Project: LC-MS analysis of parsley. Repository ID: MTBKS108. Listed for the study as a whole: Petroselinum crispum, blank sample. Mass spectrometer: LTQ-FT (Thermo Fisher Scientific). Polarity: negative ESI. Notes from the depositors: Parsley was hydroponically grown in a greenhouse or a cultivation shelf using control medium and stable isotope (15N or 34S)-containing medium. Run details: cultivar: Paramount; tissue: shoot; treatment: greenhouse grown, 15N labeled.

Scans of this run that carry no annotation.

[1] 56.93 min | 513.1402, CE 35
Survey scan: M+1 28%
350.2065 → 100
349.1981 → 86
163.0140 → 61
470.2631 → 52
164.0783 → 28
469.2670 → 12
325.1559 → 6
326.2548 → 4
368.2074 → 4

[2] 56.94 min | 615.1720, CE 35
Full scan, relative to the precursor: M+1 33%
469.2401 → 100
471.1362 → 73
427.2595 → 58
509.2805 → 20
513.1003 → 20
451.2365 → 16
425.2654 → 16
307.2448 → 16
553.2608 → 14
349.1823 → 7
571.1396 → 6
325.1867 → 6
389.1910 → 5

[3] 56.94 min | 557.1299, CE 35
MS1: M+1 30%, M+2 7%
515.0570 → 100
513.1802 → 7

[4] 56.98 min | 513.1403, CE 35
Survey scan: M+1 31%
349.1393 → 100
163.0117 → 49
350.1658 → 35
469.1725 → 30
470.2273 → 17
164.1027 → 8
325.1717 → 6
367.1409 → 3

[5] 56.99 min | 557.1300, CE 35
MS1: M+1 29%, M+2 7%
515.1683 → 100
514.1766 → 14
513.3400 → 10

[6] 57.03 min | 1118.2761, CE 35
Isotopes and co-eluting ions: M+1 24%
619.0291 → 100
1099.4244 → 27

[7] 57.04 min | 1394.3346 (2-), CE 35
830.3359 → 100

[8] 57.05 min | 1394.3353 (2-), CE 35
1373.9927 → 100

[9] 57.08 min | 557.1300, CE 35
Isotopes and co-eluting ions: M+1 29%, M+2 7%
513.1367 → 100
471.2583 → 3

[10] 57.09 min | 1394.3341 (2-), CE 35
1350.5967 → 100

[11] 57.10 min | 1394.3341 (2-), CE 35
1353.9397 → 100

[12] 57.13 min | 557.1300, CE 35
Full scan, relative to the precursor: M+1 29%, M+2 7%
513.1320 → 100
471.2981 → 4

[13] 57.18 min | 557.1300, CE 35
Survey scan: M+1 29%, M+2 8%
513.1384 → 100
471.3238 → 3

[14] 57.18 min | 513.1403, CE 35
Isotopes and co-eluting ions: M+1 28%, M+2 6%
349.1002 → 100
163.0737 → 45
469.2445 → 38
325.2523 → 4

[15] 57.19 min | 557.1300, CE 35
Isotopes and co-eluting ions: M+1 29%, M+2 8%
513.1080 → 100
514.2188 → 4

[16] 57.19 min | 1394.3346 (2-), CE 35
837.6841 → 100

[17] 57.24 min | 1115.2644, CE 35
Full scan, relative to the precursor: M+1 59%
505.4048 → 100
677.1335 → 44
939.6205 → 32

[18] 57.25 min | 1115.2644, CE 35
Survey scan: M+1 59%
1054.1243 → 100
1097.5293 → 66
791.4143 → 53

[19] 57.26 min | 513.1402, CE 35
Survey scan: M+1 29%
349.1447 → 100
162.9790 → 45
469.1643 → 33
325.1565 → 6

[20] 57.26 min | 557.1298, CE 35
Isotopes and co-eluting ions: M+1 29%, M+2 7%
513.1125 → 100

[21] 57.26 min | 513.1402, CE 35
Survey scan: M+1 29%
351.2088 → 100
471.1080 → 62
350.1790 → 61
163.0114 → 41
349.1212 → 37
164.0580 → 27
165.0399 → 16
327.1016 → 7
469.3207 → 6
326.1578 → 4
325.0287 → 4

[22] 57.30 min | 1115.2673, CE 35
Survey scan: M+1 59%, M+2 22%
597.3168 → 100
977.4205 → 77

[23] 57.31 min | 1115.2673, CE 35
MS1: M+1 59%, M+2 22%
1072.1355 → 100
1028.0922 → 87
1097.5500 → 69
1053.1968 → 30
770.2655 → 25
935.5336 → 22
456.1689 → 19
1098.5050 → 19
996.4609 → 16
968.1763 → 15
506.5191 → 12
402.2484 → 10

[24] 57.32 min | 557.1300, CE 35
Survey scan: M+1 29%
513.1367 → 100

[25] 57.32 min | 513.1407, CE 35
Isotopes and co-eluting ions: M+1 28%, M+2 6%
349.1085 → 100
162.9694 → 47
469.2029 → 33
325.2282 → 7

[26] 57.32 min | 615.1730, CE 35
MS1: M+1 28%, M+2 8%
469.2330 → 100
471.1490 → 94
427.1962 → 52
513.1863 → 25
451.1897 → 19
307.2192 → 18
553.1855 → 17
509.1411 → 15
425.1823 → 13
349.2234 → 8
325.2568 → 7
571.2697 → 6
389.1258 → 4

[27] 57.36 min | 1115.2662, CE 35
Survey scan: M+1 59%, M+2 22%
1083.3761 → 100
969.3718 → 40
351.2370 → 30

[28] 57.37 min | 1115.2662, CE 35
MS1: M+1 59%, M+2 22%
1028.2007 → 100
1027.1604 → 56
1072.1128 → 51
1071.2603 → 44
1026.5416 → 13
446.1029 → 6
1052.1755 → 4
985.1135 → 4
1097.0850 → 3

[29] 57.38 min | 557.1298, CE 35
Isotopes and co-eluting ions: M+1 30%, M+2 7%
515.2430 → 100
514.3072 → 16
513.2040 → 8
473.1985 → 4

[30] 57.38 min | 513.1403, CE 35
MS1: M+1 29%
350.1804 → 100
349.1628 → 80
162.9628 → 46
470.1938 → 44
164.0710 → 22
469.3092 → 12
325.1758 → 7
326.2644 → 6

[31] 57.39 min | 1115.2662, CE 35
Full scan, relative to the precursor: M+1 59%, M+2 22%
1029.2966 → 100
1072.7897 → 49
1073.4512 → 11
723.3674 → 10
918.9523 → 9
448.9934 → 8
1031.1145 → 8
1069.1948 → 7
811.1411 → 6
1071.8914 → 6
791.3616 → 6
951.2399 → 5
1098.8882 → 4
865.2280 → 4

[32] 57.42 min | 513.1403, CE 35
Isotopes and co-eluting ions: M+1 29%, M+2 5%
349.1636 → 100
350.1715 → 68
162.9525 → 59
470.1734 → 34
469.1642 → 23
164.0818 → 18
325.1324 → 5
326.1585 → 4

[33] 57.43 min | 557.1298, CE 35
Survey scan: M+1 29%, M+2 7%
515.0430 → 100
513.1205 → 6

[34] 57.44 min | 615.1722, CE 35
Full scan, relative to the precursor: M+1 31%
469.2198 → 100
471.1947 → 78
427.3250 → 47
513.0681 → 25
509.2503 → 18
307.1696 → 17
553.1995 → 17
451.2067 → 16
425.2028 → 11
349.2216 → 8
325.1360 → 6
571.1096 → 6
389.1161 → 6

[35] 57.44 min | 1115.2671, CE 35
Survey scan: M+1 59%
1029.1832 → 100
1073.1033 → 20
1072.4336 → 16
1039.6642 → 13
979.4143 → 12
1069.2203 → 11
1027.1058 → 11
938.9541 → 9
987.4540 → 8
1099.3940 → 8
565.1076 → 7
983.5193 → 7
1087.5143 → 6
471.1447 → 6
727.1311 → 5
968.4760 → 4
1073.7108 → 4
1055.3860 → 4

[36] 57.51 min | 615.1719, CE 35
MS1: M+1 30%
469.2878 → 100
471.2405 → 95
427.2006 → 51
513.2162 → 26
451.1819 → 24
307.1920 → 22
553.1792 → 18
425.2305 → 15
509.2652 → 13
349.2120 → 10
571.1973 → 7
325.0937 → 6
389.1662 → 6

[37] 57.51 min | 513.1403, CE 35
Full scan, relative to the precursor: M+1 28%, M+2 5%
349.1474 → 100
350.2214 → 59
162.9829 → 54
470.2514 → 27
469.1984 → 21
164.1053 → 16
325.1901 → 7
326.2239 → 4
367.0426 → 3

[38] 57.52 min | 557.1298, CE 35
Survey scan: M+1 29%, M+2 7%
515.1466 → 100
514.3105 → 24
513.2192 → 9

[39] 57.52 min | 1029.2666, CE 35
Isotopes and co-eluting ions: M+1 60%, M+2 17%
985.1968 → 100
1011.2949 → 9
943.2456 → 4
963.8549 → 4
291.1079 → 4
933.2234 → 3

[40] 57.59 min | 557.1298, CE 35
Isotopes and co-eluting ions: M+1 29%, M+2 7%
513.1293 → 100
471.2227 → 3

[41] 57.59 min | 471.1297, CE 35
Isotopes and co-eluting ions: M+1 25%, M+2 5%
307.1014 → 100
325.0959 → 60
162.9580 → 60
427.2712 → 33
145.0891 → 7
289.0196 → 3

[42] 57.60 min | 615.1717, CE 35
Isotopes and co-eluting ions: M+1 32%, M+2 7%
469.3022 → 100
471.1390 → 95
427.2922 → 54
513.1755 → 27
451.1362 → 20
509.3339 → 20
307.1825 → 20
553.1181 → 16
425.1497 → 13
349.1550 → 9
325.1902 → 8
571.0385 → 8
389.2383 → 5

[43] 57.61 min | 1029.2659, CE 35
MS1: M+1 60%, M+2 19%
985.1008 → 100
627.5941 → 3

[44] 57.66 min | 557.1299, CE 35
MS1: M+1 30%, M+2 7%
513.1260 → 100
471.1462 → 3

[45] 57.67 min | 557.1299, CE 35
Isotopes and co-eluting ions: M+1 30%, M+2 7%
513.1352 → 100

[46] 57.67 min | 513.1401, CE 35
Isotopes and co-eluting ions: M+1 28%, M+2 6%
349.0842 → 100
162.9678 → 47
469.3091 → 31
325.1582 → 6

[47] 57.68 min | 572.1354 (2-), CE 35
605.1844 → 100
471.1395 → 52
539.0934 → 25
673.0314 → 23
587.2181 → 14
606.2933 → 11
427.2062 → 10
629.2067 → 10
472.1868 → 7
495.2421 → 5
269.1998 → 4
674.1344 → 4
307.1252 → 3
631.2962 → 3
551.1133 → 3
473.0911 → 3

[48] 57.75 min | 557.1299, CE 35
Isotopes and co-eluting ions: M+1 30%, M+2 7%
513.0955 → 100
471.2097 → 3

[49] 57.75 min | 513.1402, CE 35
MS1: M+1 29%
349.2096 → 100
163.0714 → 47
469.1251 → 37
325.1777 → 7

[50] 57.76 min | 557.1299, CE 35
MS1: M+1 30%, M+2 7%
513.1835 → 100
514.1685 → 3

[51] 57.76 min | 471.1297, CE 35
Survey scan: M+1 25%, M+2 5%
307.1048 → 100
163.0779 → 56
325.0701 → 36
427.1606 → 32
145.0424 → 8
453.3061 → 6

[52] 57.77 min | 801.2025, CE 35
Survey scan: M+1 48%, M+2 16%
783.1440 → 100
771.2036 → 63
665.1631 → 16
285.1587 → 4

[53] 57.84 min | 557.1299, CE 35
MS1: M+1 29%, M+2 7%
513.0954 → 100
514.1558 → 6

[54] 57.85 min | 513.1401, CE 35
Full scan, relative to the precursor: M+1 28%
349.1314 → 100
162.9979 → 39
469.1562 → 34
325.0522 → 5

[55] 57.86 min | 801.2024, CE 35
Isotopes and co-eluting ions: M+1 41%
783.1989 → 100
771.1409 → 56
665.2941 → 16

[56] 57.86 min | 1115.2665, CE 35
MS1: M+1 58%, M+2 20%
1027.1123 → 100
1070.9729 → 18
1028.9087 → 4

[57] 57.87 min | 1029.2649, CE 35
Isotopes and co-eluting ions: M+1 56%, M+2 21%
985.3010 → 100
984.6140 → 6

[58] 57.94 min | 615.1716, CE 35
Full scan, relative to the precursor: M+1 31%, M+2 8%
469.2624 → 100
471.2155 → 89
427.2254 → 51
513.1451 → 23
451.1450 → 19
509.1875 → 16
553.2217 → 15
307.1995 → 15
425.2225 → 14
349.2607 → 9
571.1486 → 8
325.2343 → 5
389.2360 → 3

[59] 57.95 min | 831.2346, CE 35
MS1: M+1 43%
787.1517 → 100
813.3151 → 8
654.7151 → 6
655.4863 → 5
812.3563 → 3

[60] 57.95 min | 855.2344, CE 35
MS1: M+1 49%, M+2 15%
811.2769 → 100
810.6131 → 14
587.3869 → 8
767.1044 → 7
836.5355 → 6
605.1582 → 6
837.3832 → 4
825.5414 → 3
795.5209 → 3

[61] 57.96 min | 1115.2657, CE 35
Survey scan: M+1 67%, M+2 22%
1027.1095 → 100
1071.2489 → 12
1070.4900 → 12

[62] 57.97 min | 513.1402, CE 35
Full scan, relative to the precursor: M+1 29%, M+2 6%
350.1929 → 100
349.0726 → 86
163.0238 → 71
470.2156 → 49
469.1848 → 21
164.1173 → 19
492.1852 → 7
326.1034 → 6
367.1086 → 6
325.1269 → 4
495.4140 → 3

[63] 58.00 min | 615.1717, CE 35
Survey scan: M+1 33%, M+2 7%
471.0927 → 100
469.0840 → 86
427.2713 → 43
513.0627 → 24
307.1044 → 21
553.2416 → 17
451.1494 → 15
509.2932 → 13
571.0944 → 10
425.1934 → 9
349.2592 → 9
325.2000 → 7
389.1779 → 5
543.2205 → 4

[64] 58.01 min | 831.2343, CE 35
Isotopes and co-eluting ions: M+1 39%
787.1653 → 100
813.4022 → 10
655.5634 → 8
654.4279 → 7
809.0075 → 4
768.2635 → 4
769.3616 → 4
605.2661 → 4
812.6703 → 4

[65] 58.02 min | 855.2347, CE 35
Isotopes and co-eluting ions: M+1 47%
811.1096 → 100
605.3317 → 9
587.1575 → 7
679.5320 → 7
767.4007 → 7
837.1542 → 5

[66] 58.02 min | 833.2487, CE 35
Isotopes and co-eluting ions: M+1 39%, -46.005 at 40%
789.2963 → 100
788.6938 → 15
656.6234 → 4

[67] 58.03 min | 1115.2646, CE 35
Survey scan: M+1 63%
1027.1320 → 100
1070.8757 → 15

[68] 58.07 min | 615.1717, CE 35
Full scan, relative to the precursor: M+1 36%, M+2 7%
471.2061 → 100
469.2372 → 64
427.2213 → 36
513.1426 → 20
451.1948 → 16
307.1501 → 15
509.2673 → 12
553.1667 → 10
349.2150 → 8
325.2130 → 7
425.2733 → 7
571.2972 → 6
389.2386 → 4

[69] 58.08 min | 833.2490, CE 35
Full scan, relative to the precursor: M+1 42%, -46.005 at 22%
789.1651 → 100

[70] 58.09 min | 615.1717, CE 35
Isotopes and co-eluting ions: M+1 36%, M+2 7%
472.1490 → 100
470.2665 → 70
471.3543 → 48
428.1887 → 38
469.1273 → 32
514.2214 → 31
554.2103 → 18
452.2433 → 17
427.2465 → 17
510.2582 → 15
308.2086 → 10
543.7988 → 9
307.2468 → 9
572.1982 → 8
513.1068 → 8
553.3548 → 8
325.2786 → 7
426.4144 → 7

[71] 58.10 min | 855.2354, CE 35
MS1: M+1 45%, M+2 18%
811.2103 → 100
793.4124 → 5
752.7147 → 4
678.8474 → 4
587.3975 → 3
791.0302 → 3
767.3284 → 3
721.4465 → 3

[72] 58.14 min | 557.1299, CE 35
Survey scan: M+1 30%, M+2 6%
513.0762 → 100
471.1929 → 3

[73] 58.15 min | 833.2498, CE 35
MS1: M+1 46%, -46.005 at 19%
789.2741 → 100
815.3716 → 6
803.2542 → 5
656.2535 → 3

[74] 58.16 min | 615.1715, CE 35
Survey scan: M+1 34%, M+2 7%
472.1158 → 100
470.2385 → 50
471.1703 → 31
428.2095 → 28
469.1907 → 19
514.2513 → 18
510.3221 → 14
554.2135 → 14
307.0817 → 12
452.2407 → 11
427.3900 → 9
308.1781 → 7
571.9772 → 6
543.7596 → 6
325.2727 → 6
451.1118 → 5
349.1368 → 5
593.8006 → 5
